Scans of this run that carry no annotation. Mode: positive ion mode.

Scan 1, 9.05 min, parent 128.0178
128.018=100
110.007=65
109.015=4
56.967=2

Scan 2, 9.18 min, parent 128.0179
128.018=100
110.007=61

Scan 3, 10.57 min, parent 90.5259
72.081=100
56.965=23
87.004=7
88.004=5

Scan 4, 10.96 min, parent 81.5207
56.965=100
54.042=7
79.018=5
54.034=4
53.003=2

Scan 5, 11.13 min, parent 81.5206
56.965=100
54.042=9
79.054=4
53.002=3
54.034=2

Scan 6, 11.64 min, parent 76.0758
58.065=100

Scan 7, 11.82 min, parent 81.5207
56.965=100
54.042=4
79.018=4
53.003=3
79.054=3
54.034=2
53.039=2

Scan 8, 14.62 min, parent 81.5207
56.965=100
79.018=3
53.002=3
54.042=2

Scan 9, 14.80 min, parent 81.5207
56.965=100
53.002=3
54.042=2

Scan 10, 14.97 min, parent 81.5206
56.965=100
79.018=4
53.002=3

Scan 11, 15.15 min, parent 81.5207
56.965=100
79.018=3
53.002=3
54.042=2

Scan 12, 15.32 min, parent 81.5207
56.965=100
79.018=3
53.003=2
54.042=2

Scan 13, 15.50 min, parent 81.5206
56.965=100
79.018=4

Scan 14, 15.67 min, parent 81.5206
56.965=100
79.018=3
53.002=2

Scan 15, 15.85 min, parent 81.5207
56.965=100
79.018=3

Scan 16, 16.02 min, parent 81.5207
56.965=100
79.018=3

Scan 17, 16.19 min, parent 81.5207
56.965=100
79.018=4

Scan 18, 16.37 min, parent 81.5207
56.965=100
79.018=3

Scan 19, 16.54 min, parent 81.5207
56.965=100
79.018=4
53.002=2

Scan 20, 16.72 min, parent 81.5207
56.965=100
79.018=3
53.003=2

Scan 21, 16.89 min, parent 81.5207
56.965=100
79.018=3

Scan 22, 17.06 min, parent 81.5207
56.965=100
79.018=4

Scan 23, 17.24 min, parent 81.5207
56.965=100
79.018=5

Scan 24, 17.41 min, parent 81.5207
56.965=100
79.018=3
71.029=2

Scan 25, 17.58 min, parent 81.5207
56.965=100
79.018=4

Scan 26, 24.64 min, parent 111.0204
88.004=100
88.503=41
97.010=34
89.002=13
79.498=7

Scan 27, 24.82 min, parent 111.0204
88.004=100
97.010=33
89.002=18
87.004=3

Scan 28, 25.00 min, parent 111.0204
88.004=100
97.010=36
89.002=18
98.008=8
78.999=4

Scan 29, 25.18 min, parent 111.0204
88.004=100
97.010=34
89.002=18
98.008=10
87.004=4

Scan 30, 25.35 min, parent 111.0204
88.004=100
97.010=42
89.002=20
98.007=7
87.004=5

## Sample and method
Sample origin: Mus musculus
Preparation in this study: Untargeted LC-MS/MS in positive mode with inclusion-list MS2; plasma and retina extracts from newborn mice.
Material: retina
Method: positive mode LC-MS/MS
Project: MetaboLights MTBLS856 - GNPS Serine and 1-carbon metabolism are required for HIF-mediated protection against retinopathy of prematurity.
